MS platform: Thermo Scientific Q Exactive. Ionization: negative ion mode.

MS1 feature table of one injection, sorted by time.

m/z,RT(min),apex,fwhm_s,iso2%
319.089,9.09,3.4e4,5,-
140.963,9.10,2.0e5,11,-
122.033,9.10,1.6e5,3,-
410.564,9.10,5.2e4,4,-
123.027,9.10,4.5e4,24,-
156.997,9.11,5.3e4,21,-
280.957,9.12,4.4e4,34,-
140.963,9.13,1.1e5,5,-
191.056,9.13,9.4e4,24,-
118.023,9.15,3.9e4,10,-
356.103,9.15,3.4e4,36,-
175.025,9.16,1.4e5,20,-
205.035,9.16,1.2e5,12,-
177.040,9.16,7.6e4,18,-
448.004,9.17,6.9e4,12,-
265.043,9.20,8.9e4,11,-
235.046,9.20,4.9e4,9,-
191.967,9.20,3.3e4,8,-
166.975,9.21,2.5e5,8,10
140.963,9.22,2.0e5,16,-
168.043,9.22,4.3e4,16,-
259.022,9.23,4.0e4,9,-
247.057,9.24,5.2e4,5,-
162.893,9.26,6.1e4,14,-
238.870,9.26,5.3e4,10,-
159.894,9.26,5.1e4,11,-
237.871,9.26,4.8e4,12,-
140.963,9.27,9.9e4,3,-
160.893,9.27,4.7e4,12,-
141.071,9.28,2.0e5,11,-
179.038,9.28,1.9e5,9,-
234.872,9.28,5.1e4,11,-
252.988,9.28,4.2e4,7,-
156.895,9.28,3.9e4,12,-
239.871,9.28,3.4e4,9,-
579.027,9.29,3.6e5,6,5
289.010,9.29,1.7e5,6,-
505.979,9.29,1.6e5,6,-
585.047,9.29,1.0e5,7,-
240.871,9.29,8.6e4,9,-
292.020,9.29,4.8e4,7,-
601.009,9.29,4.6e4,7,-
164.021,9.29,3.7e4,20,-
217.108,9.33,3.1e4,30,-
179.038,9.34,1.9e5,52,-
338.066,9.34,7.5e4,7,-
209.978,9.34,3.3e4,9,-
195.033,9.36,3.5e4,10,-
282.958,9.37,4.6e4,7,-
83.049,9.37,4.4e4,31,-
410.563,9.38,1.2e5,4,-
118.927,9.38,5.3e4,6,-
141.070,9.39,1.9e5,9,-
173.009,9.41,1.9e5,13,-
78.936,9.41,8.6e4,3,-
295.993,9.41,3.7e4,7,-
163.025,9.41,3.1e4,48,-
161.914,9.42,1.1e5,10,-
156.999,9.42,8.4e4,58,-
114.019,9.42,8.3e4,10,-
161.936,9.42,6.4e4,13,-
142.925,9.42,4.4e4,13,-
96.939,9.43,2.4e5,2,-
293.997,9.43,1.9e5,5,-
192.911,9.43,7.0e4,8,-
210.992,9.43,4.2e4,13,-
291.970,9.43,3.5e4,7,-
216.020,9.43,3.3e4,13,-
191.105,9.44,1.7e5,4,-
190.936,9.44,1.4e5,3,-
337.040,9.44,1.3e5,7,-
336.887,9.44,8.6e4,37,-
236.953,9.44,8.4e4,10,-
171.911,9.44,7.1e4,11,-
298.003,9.44,6.8e4,5,-
196.036,9.44,4.2e4,7,-
336.044,9.44,4.0e4,5,-
132.900,9.44,3.2e4,10,-
195.906,9.45,2.0e5,8,-
141.071,9.45,1.9e5,4,-
136.892,9.45,1.7e5,11,-
217.016,9.45,1.1e5,24,-
156.945,9.45,5.9e4,9,-
217.854,9.45,4.2e4,5,-
117.929,9.46,3.8e5,12,-
216.854,9.46,1.7e5,7,-
115.921,9.46,1.6e5,11,-
272.883,9.46,4.1e4,7,-
159.939,9.47,2.6e5,11,-
274.872,9.47,2.0e5,9,-
269.910,9.47,1.4e5,8,-
118.927,9.47,9.0e4,10,-
266.900,9.47,7.9e4,7,-
174.934,9.47,7.9e4,9,-
135.895,9.47,6.2e4,11,-
174.988,9.47,5.9e4,12,-
280.910,9.47,4.8e4,37,-
226.830,9.47,4.0e4,9,-
275.872,9.47,3.1e4,10,-
196.976,9.48,1.6e5,32,-
114.934,9.48,1.6e5,12,-
190.935,9.48,1.2e5,8,-
284.911,9.48,7.6e4,8,-
184.955,9.48,7.3e4,7,-
425.081,9.48,7.2e4,12,-
132.924,9.48,3.7e4,11,-
198.983,9.49,3.3e4,54,-
194.900,9.50,2.0e5,12,-
287.921,9.50,1.5e5,8,-
113.016,9.50,5.3e4,41,-
219.012,9.50,3.4e4,9,-
78.981,9.51,2.1e5,4,-
296.820,9.51,1.3e5,6,-
198.893,9.51,1.2e5,12,-
290.945,9.51,5.5e4,7,-
152.986,9.51,4.2e4,35,-
378.886,9.51,4.1e4,20,-
458.853,9.51,4.0e4,24,-
202.932,9.51,3.5e4,19,-
100.934,9.51,3.4e4,8,-
282.962,9.51,3.3e4,11,-
314.905,9.52,2.8e5,21,-
412.882,9.52,1.9e5,17,-
289.115,9.52,6.6e4,8,-
285.972,9.52,6.2e4,9,-
186.965,9.52,4.1e4,15,-
179.884,9.53,5.5e4,9,-
175.946,9.53,4.2e4,38,-
254.913,9.54,3.0e5,31,-
158.925,9.54,2.2e5,20,-
140.963,9.54,1.8e5,7,-
97.974,9.54,5.9e4,27,-
296.982,9.55,1.2e5,15,-
98.956,9.55,9.6e4,18,-
390.900,9.55,9.4e4,13,-
236.903,9.55,9.4e4,27,-
334.880,9.55,8.6e4,15,-
510.859,9.55,6.1e4,15,-
198.918,9.56,1.7e5,26,-
140.977,9.56,8.6e4,23,-
196.951,9.56,6.1e4,14,-
532.841,9.56,5.5e4,19,-
156.998,9.57,9.3e4,5,-
178.940,9.57,3.2e4,16,-
434.864,9.58,5.9e4,22,-
78.981,9.59,2.2e5,11,-
211.001,9.59,3.2e4,13,-
116.983,9.60,3.2e4,24,-
118.927,9.61,3.8e4,10,-
174.937,9.61,3.4e4,26,-
78.936,9.62,2.2e5,7,-
156.998,9.64,7.6e4,4,-
314.880,9.64,3.8e4,26,-
83.001,9.66,4.5e4,29,-
97.000,9.67,2.0e5,5,-
175.025,9.67,9.5e4,7,-
300.001,9.67,3.4e4,7,-
582.037,9.68,1.6e5,5,-
292.020,9.68,1.6e5,5,-
323.029,9.68,4.8e4,5,-
601.009,9.68,3.7e4,6,-
290.515,9.68,3.3e4,5,-
584.043,9.69,5.1e4,7,-
265.042,9.70,2.2e5,10,-
259.022,9.73,9.5e4,8,-
140.964,9.74,1.7e5,8,-
138.971,9.74,4.3e4,73,-
603.965,9.75,1.5e5,11,-
78.937,9.75,1.5e5,8,-
190.936,9.75,9.1e4,7,-
254.959,9.75,7.0e4,32,-
506.352,9.75,3.7e4,11,-
625.947,9.76,9.3e4,13,-
185.155,9.76,3.8e4,182,-
96.939,9.77,3.7e5,5,-
293.486,9.77,7.5e4,8,-
587.979,9.77,5.5e4,10,-
505.622,9.77,3.9e4,8,-
165.041,9.77,3.8e4,45,-
723.924,9.77,3.7e4,11,-
252.491,9.78,2.0e5,11,-
527.970,9.78,2.0e5,12,-
263.475,9.80,1.3e5,11,-
312.464,9.81,4.9e4,8,-
279.022,9.82,5.5e4,8,-
95.976,9.82,3.3e4,66,-
273.002,9.83,2.5e5,8,-
402.011,9.83,7.7e4,11,-
370.979,9.83,4.2e4,7,-
191.104,9.84,9.9e4,18,-
96.939,9.86,2.6e5,9,-
97.000,9.86,5.9e4,2,-
135.051,9.88,3.8e4,42,-
97.001,9.93,2.2e5,11,-
164.021,9.94,8.7e4,34,-
298.931,9.94,5.7e4,39,-
83.001,9.95,4.5e4,36,-
140.964,9.96,1.9e5,10,-
141.071,9.96,1.8e5,7,-
190.936,9.96,7.7e4,16,-
191.105,9.96,6.9e4,10,-
96.960,9.97,3.7e5,2,-
97.000,9.98,2.3e5,7,-
156.999,10.00,8.8e4,18,-
159.965,10.01,2.4e5,60,-
334.026,10.03,5.2e4,10,-
105.955,10.04,3.9e4,8,-
668.067,10.04,3.3e4,9,-
333.029,10.05,9.5e4,8,-
669.059,10.05,5.4e4,10,-
78.937,10.06,7.1e4,14,-
252.924,10.06,3.8e4,39,-
305.069,10.07,2.5e5,10,-
667.064,10.07,1.0e5,11,-
378.013,10.08,6.4e4,21,-
156.998,10.09,9.6e4,8,-
442.017,10.09,5.1e4,16,-
387.117,10.11,3.2e4,13,-
122.985,10.13,2.1e5,25,-
96.960,10.14,3.3e5,8,-
399.994,10.15,4.3e4,29,-
425.146,10.17,4.7e4,19,-
96.939,10.18,1.3e5,6,-
324.083,10.18,7.4e4,30,-
259.022,10.18,5.6e4,11,-
362.039,10.18,5.2e4,30,-
240.977,10.18,5.1e4,8,-
167.974,10.18,3.5e4,7,-
83.001,10.18,3.1e4,7,-
402.995,10.19,1.6e5,14,-
83.049,10.19,4.4e4,17,-
141.070,10.20,1.9e5,3,-
168.113,10.20,4.7e4,13,-
241.959,10.23,5.9e4,25,-
167.973,10.23,4.7e4,25,-
242.202,10.25,3.8e4,11,-
140.963,10.26,2.0e5,7,-
168.114,10.27,3.2e4,11,-
173.104,10.32,2.8e5,29,-
179.038,10.32,2.0e5,16,-
132.086,10.32,7.1e4,39,-
213.086,10.32,3.2e4,35,-
78.937,10.33,5.1e4,4,-
156.998,10.35,9.5e4,4,-
217.108,10.35,3.4e4,61,-
194.030,10.43,2.6e5,20,-
141.071,10.43,2.0e5,4,-
97.000,10.43,1.2e5,4,-
652.171,10.43,4.7e4,6,-
83.049,10.43,4.4e4,30,-
155.063,10.43,3.2e4,33,-
140.964,10.45,2.0e5,12,-
96.939,10.45,1.2e5,5,-
535.084,10.47,5.6e4,10,-
141.071,10.48,1.9e5,7,-
156.999,10.56,9.1e4,11,-
333.531,10.56,4.8e4,12,-
334.026,10.57,9.5e4,9,-
136.863,10.57,3.1e4,14,-
333.029,10.58,2.4e5,10,-
140.963,10.58,1.9e5,5,-
667.064,10.59,2.4e5,11,48
633.127,10.60,7.4e4,13,-
306.067,10.60,4.8e4,8,-
306.040,10.60,3.7e4,14,-
764.050,10.60,3.7e4,10,-
105.955,10.61,3.9e4,10,-
78.937,10.64,4.0e4,15,-
105.955,10.66,3.5e4,3,-
141.071,10.67,1.9e5,6,-
179.038,10.67,1.9e5,16,-
97.000,10.67,8.7e4,9,-
481.977,10.70,6.4e4,19,-
402.011,10.70,3.3e4,20,-
105.955,10.73,3.4e4,6,-
423.030,10.74,1.0e5,20,-
140.963,10.75,1.9e5,6,-
156.999,10.78,8.1e4,11,-
141.071,10.79,1.9e5,7,-
156.999,10.88,9.0e4,10,-
141.071,11.01,1.8e5,6,-
97.000,11.01,6.3e4,14,-
140.963,11.04,1.6e5,6,-
217.108,11.04,3.3e4,22,-
442.017,11.07,3.7e4,26,-
535.084,11.08,1.3e5,12,-
521.983,11.08,4.7e4,30,-
156.999,11.09,9.0e4,13,-
83.049,11.12,4.4e4,22,-
141.071,11.15,1.8e5,9,-
140.963,11.16,1.9e5,16,-
179.038,11.21,2.0e5,18,-
265.057,11.21,4.6e4,28,-
156.998,11.22,8.8e4,6,-
145.042,11.22,3.6e4,29,-
105.955,11.25,3.2e4,10,-
227.101,11.26,1.2e5,39,-
140.963,11.29,1.7e5,4,-
145.155,11.30,3.4e4,22,-
156.999,11.37,9.2e4,14,-
98.974,11.37,3.3e4,10,-
140.963,11.38,1.8e5,8,-
193.026,11.38,3.5e4,12,-
105.955,11.39,3.4e4,10,-
141.070,11.52,1.4e5,7,-
179.038,11.55,1.9e5,14,-
140.963,11.57,1.8e5,6,-
83.001,11.57,4.3e4,21,-
105.955,11.60,3.1e4,6,-
156.998,11.66,9.0e4,13,-
141.071,11.68,1.8e5,16,-
83.049,11.69,4.3e4,25,-
105.955,11.76,3.4e4,10,-
140.964,11.79,1.7e5,10,-
156.998,11.81,8.3e4,3,-
141.071,11.83,1.7e5,10,-
97.001,11.84,3.7e4,6,-
217.108,11.85,3.4e4,65,-
96.939,11.86,4.2e4,22,-
140.963,11.89,1.8e5,8,-
156.998,11.89,8.9e4,6,-
83.001,11.89,4.2e4,13,-
115.004,11.90,3.2e4,8,-
146.966,11.92,3.2e5,133,-
141.070,11.93,1.7e5,6,-
156.998,11.98,8.6e4,4,-
83.001,11.98,3.9e4,8,-
96.939,11.98,3.5e4,7,-
140.964,11.99,1.8e5,4,-
140.963,12.02,1.5e5,3,-
156.998,12.02,8.0e4,4,-
141.071,12.03,1.7e5,10,-
97.000,12.03,3.8e4,17,-
141.070,12.06,1.6e5,3,-
156.998,12.14,8.9e4,7,-
141.071,12.21,1.8e5,19,-
140.964,12.30,1.8e5,4,-
83.001,12.30,4.5e4,11,-
181.009,12.33,7.3e4,126,-
156.998,12.35,9.0e4,13,-
140.963,12.36,1.9e5,4,-
204.971,12.36,7.0e4,99,-
289.129,12.37,3.1e4,206,-
156.999,12.42,9.5e4,14,-
141.070,12.44,2.0e5,5,-
83.049,12.44,4.6e4,24,-
105.955,12.44,3.9e4,7,-
83.001,12.49,4.4e4,16,-
140.963,12.50,2.0e5,4,-
96.939,12.50,4.6e4,17,-
105.955,12.53,3.5e4,6,-
140.963,12.54,2.0e5,2,-
180.924,12.56,4.2e4,104,-
159.939,12.61,3.9e4,22,-
141.071,12.63,2.1e5,9,-
114.020,12.63,5.2e4,225,-
115.004,12.63,4.8e4,42,-
217.108,12.63,3.6e4,37,-
314.946,12.63,3.4e4,39,-
364.961,12.63,3.4e4,38,-
121.072,12.63,3.1e4,63,-
282.958,12.64,8.7e4,146,-
158.082,12.64,3.9e4,22,-
220.996,12.64,3.1e4,37,-
143.916,12.65,1.2e5,47,-
156.999,12.67,9.0e4,7,-
105.955,12.67,3.7e4,7,-
143.991,12.68,7.0e4,99,-
116.973,12.68,3.5e4,25,-
299.006,12.68,3.5e4,33,-
83.001,12.70,4.6e4,18,-
224.803,12.70,3.8e4,26,-
140.963,12.71,2.1e5,3,-
132.868,12.71,1.2e5,175,-
134.866,12.71,5.1e4,174,-
134.865,12.72,7.7e4,175,-
141.070,12.73,2.0e5,7,-
136.863,12.73,3.3e4,14,-
105.955,12.74,3.6e4,13,-
140.963,12.75,2.0e5,9,-
203.023,12.76,7.0e4,39,-
141.071,12.77,2.0e5,8,-
120.038,12.78,3.7e4,6,-
246.981,12.81,6.6e4,106,-
120.987,12.82,3.4e4,20,-
174.992,12.83,1.7e5,123,-
99.047,12.83,4.2e4,38,-
161.046,12.85,1.1e5,44,-
191.056,12.86,7.2e4,36,-
177.040,12.86,5.0e4,24,-
103.004,12.88,3.0e5,27,-
115.004,12.88,6.3e4,19,-
96.976,12.89,1.1e5,44,-
133.014,12.90,3.7e5,16,-
98.972,12.90,5.0e4,10,-
189.040,12.90,4.7e4,16,-
203.056,12.91,5.9e4,16,-
141.071,12.93,1.6e5,9,-
83.049,12.93,3.8e4,39,-
162.893,12.93,3.3e4,7,-
